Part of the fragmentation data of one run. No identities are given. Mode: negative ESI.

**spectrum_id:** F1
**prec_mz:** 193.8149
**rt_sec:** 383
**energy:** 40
158.846;10.0%
160.841;100.0%
193.815;4.4%

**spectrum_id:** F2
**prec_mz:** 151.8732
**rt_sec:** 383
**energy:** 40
80.063;2.5%
92.927;25.2%
94.924;50.5%
118.900;10.4%
120.897;4.1%
137.873;4.4%
151.873;100.0%

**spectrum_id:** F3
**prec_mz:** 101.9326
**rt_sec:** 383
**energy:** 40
70.304;5.0%
72.276;5.0%
87.174;4.5%
101.934;100.0%

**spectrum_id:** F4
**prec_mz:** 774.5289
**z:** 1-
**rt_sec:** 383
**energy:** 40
65.934;3.2%
78.958;11.0%
168.041;4.7%
215.000;3.5%
227.202;9.4%
253.157;3.6%
253.217;100.0%
254.222;14.8%
279.233;13.4%
281.247;24.2%
282.251;17.8%
303.085;6.0%
714.510;46.0%
715.513;18.8%

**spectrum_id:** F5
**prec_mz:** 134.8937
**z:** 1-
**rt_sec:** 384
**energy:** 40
99.925;4.0%
134.894;100.0%

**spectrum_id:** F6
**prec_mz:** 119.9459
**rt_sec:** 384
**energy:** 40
61.987;100.0%
119.946;2.9%

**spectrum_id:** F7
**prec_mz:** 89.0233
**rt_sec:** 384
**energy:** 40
58.416;1.3%
60.412;1.3%
60.729;1.3%
66.702;1.2%
83.794;1.4%
87.008;2.9%
89.023;100.0%

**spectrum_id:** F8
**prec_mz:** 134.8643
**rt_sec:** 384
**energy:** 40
99.925;100.0%

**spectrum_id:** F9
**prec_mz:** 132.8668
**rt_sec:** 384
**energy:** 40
97.930;3.2%
99.925;37.3%
100.933;17.6%
101.933;2.3%
115.920;100.0%
115.949;2.1%
116.920;14.2%
118.900;3.0%
132.867;31.0%

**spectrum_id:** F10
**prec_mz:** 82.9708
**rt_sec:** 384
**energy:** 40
71.811;100.0%

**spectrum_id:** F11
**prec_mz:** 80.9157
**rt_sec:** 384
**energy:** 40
80.894;0.5%
80.916;100.0%
80.938;0.7%

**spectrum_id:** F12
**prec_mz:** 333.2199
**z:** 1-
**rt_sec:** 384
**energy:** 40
61.988;26.1%
251.238;18.5%
278.236;11.2%
297.243;100.0%
298.249;13.9%

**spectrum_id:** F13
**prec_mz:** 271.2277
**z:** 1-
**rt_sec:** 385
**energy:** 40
92.927;2.4%
94.924;5.9%
152.882;1.3%
223.206;3.7%
225.222;54.0%
226.225;8.3%
253.216;1.1%
271.228;100.0%

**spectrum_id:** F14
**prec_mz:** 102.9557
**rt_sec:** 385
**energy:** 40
61.988;98.1%
70.471;100.0%

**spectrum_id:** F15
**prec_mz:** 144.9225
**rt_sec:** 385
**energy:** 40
61.987;100.0%
100.932;3.1%
115.920;3.4%

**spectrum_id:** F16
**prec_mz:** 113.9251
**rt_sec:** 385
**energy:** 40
97.930;9.8%
99.925;100.0%
113.925;36.8%

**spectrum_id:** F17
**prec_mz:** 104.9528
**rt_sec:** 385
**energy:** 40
59.744;87.3%
61.987;100.0%

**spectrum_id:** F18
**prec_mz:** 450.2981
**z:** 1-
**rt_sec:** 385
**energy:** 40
50.032;3.5%
60.933;2.3%
78.958;83.1%
119.852;2.4%
122.000;4.5%
140.011;26.4%
152.993;3.5%
155.992;2.7%
167.215;2.5%
196.038;27.5%
253.258;23.5%
254.256;3.0%
255.232;5.6%
450.299;100.0%

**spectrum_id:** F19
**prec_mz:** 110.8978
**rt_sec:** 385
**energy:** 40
66.448;40.6%
68.994;76.8%
84.285;36.7%
110.897;100.0%

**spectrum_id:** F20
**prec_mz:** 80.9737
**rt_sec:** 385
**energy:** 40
80.916;100.0%
80.937;0.8%

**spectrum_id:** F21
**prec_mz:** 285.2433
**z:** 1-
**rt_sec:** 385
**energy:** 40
92.927;17.5%
94.924;17.5%
96.921;1.4%
150.887;1.9%
152.883;3.2%
165.113;1.2%
210.841;2.4%
237.223;3.1%
239.238;52.0%
240.241;6.8%
285.243;100.0%

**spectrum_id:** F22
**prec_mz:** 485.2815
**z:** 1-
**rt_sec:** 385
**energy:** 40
53.918;3.7%
53.924;1.5%
54.030;1.1%
62.963;4.9%
78.958;2.2%
126.138;0.7%
219.047;0.7%
280.124;2.5%
421.309;2.1%
469.248;7.9%
470.257;2.6%
485.282;100.0%

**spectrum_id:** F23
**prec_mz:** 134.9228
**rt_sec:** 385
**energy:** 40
99.925;100.0%

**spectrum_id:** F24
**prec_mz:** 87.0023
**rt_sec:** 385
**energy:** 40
71.013;3.8%
87.002;100.0%

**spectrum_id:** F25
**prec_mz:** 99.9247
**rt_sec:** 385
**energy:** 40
83.930;0.9%
99.925;100.0%

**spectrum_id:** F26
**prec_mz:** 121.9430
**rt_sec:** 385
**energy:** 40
61.987;100.0%
63.992;2.5%
121.943;4.4%

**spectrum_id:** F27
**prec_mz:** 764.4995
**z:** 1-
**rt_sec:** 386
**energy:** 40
61.987;18.7%
69.015;2.9%
78.958;14.1%
168.043;4.9%
227.203;15.7%
253.217;100.0%
254.219;13.9%
255.231;7.4%
279.233;26.1%
281.246;3.7%
714.508;53.9%
715.525;20.7%

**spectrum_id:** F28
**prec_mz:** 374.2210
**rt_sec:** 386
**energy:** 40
61.987;62.1%
303.100;100.0%
306.861;57.9%

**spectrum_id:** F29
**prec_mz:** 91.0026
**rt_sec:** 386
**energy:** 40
51.015;82.5%
55.022;71.4%
58.982;100.0%
61.012;86.3%
70.913;97.0%
72.019;78.3%

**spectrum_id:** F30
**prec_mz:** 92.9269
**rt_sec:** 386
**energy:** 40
50.571;1.0%
50.940;1.0%
69.120;1.1%
73.181;1.1%
85.583;1.1%
92.927;100.0%

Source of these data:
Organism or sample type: Homo sapiens
Instrument: Thermo Q Exactive HF-X Orbitrap
This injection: strain: SNU-668 Erastin-resistant; genotype: non-targeting control shRNA; material: gastric cancer cells; method: negative ion mode; treatment: Control; sample source: NC6
Dataset: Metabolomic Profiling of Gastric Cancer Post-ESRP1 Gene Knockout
